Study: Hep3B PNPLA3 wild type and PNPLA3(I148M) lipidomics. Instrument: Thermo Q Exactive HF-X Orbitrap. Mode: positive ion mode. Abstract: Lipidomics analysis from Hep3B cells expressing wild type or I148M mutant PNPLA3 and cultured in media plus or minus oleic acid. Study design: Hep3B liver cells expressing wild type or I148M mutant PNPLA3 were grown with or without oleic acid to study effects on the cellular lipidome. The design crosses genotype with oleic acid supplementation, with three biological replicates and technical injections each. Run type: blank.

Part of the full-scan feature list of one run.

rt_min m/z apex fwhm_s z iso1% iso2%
25.01 731.664 2.6e5 5 - - -
25.01 335.125 2.5e5 9 - - -
25.01 708.494 2.5e5 6 - - -
25.01 331.209 2.1e5 32 - - -
25.01 227.103 2.1e5 4 - - -
25.03 213.087 1.4e6 4 - - -
25.03 215.125 6.3e5 119 - - -
25.03 566.889 3.3e5 6 - - -
25.03 621.393 3.0e5 4 2 64 -
25.03 577.367 2.9e5 3 - - -
25.03 555.354 2.8e5 3 - - -
25.03 277.910 2.8e5 8 - - -
25.03 261.131 2.7e5 10 - - -
25.03 702.863 2.5e5 4 - - -
25.03 643.407 2.3e5 4 2 76 -
25.03 295.956 2.2e5 6 - - -
25.04 226.952 4.5e6 5 1 3 -
25.04 288.922 1.3e6 6 - - -
25.04 294.939 1.1e6 5 - - -
25.04 362.926 1.0e6 5 - - -
25.04 430.914 9.9e5 5 - - -
25.04 242.926 8.5e5 5 - - -
25.04 356.909 5.8e5 6 - - -
25.04 498.901 5.1e5 5 - - -
25.04 408.919 3.3e5 5 - - -
25.04 310.913 3.1e5 3 - - -
25.04 378.900 2.7e5 4 - - -
25.04 210.978 2.7e5 5 - - -
25.04 492.884 2.6e5 5 - - -
25.04 446.888 2.4e5 4 - - -
25.04 665.420 2.4e5 4 2 54 -
25.04 476.907 2.3e5 4 - - -
25.04 457.272 2.3e5 5 1 33 -
25.04 687.433 2.2e5 4 - - -
25.04 345.898 2.1e5 7 - - -
25.06 249.155 8.6e5 7 1 16 -
25.06 272.944 8.0e5 5 - - -
25.06 220.935 7.7e5 5 - - -
25.06 265.132 5.3e5 13 - - -
25.06 340.932 4.4e5 5 - - -
25.06 204.957 4.3e5 5 - - -
25.06 424.897 4.0e5 6 - - -
25.06 261.961 3.4e5 5 - - -
25.06 213.005 3.4e5 7 - - -
25.06 273.062 2.8e5 7 - - -
25.06 304.896 2.5e5 4 - - -
25.06 233.078 2.4e5 14 - - -
25.07 230.124 1.6e6 7 1 12 15
25.07 247.139 2.4e5 6 - - -
25.09 211.093 4.8e5 10 - - -
25.14 573.900 4.8e5 4 - - -
25.14 379.014 4.2e5 4 - - -
25.14 261.066 2.4e5 8 - - -
25.15 246.101 2.7e6 12 1 10 -
25.15 205.075 5.7e5 15 1 7 -
25.15 244.086 4.4e5 12 1 10 -
25.15 200.096 2.3e5 10 - - -
25.15 260.154 2.2e5 13 1 17 -
25.15 203.059 2.2e5 17 - - -
25.17 285.217 5.8e5 7 1 15 -
25.18 227.070 4.0e6 16 1 10 1
25.18 241.122 3.2e5 13 1 11 -
25.18 335.033 2.3e5 10 - - -
25.20 316.002 6.8e5 13 1 8 4
25.20 225.055 2.6e5 14 - - -
25.22 226.012 6.1e5 28 1 7 41
25.22 323.931 2.3e5 24 - - -
25.23 296.971 4.7e5 18 - - -
25.28 208.039 1.8e6 26 - - -
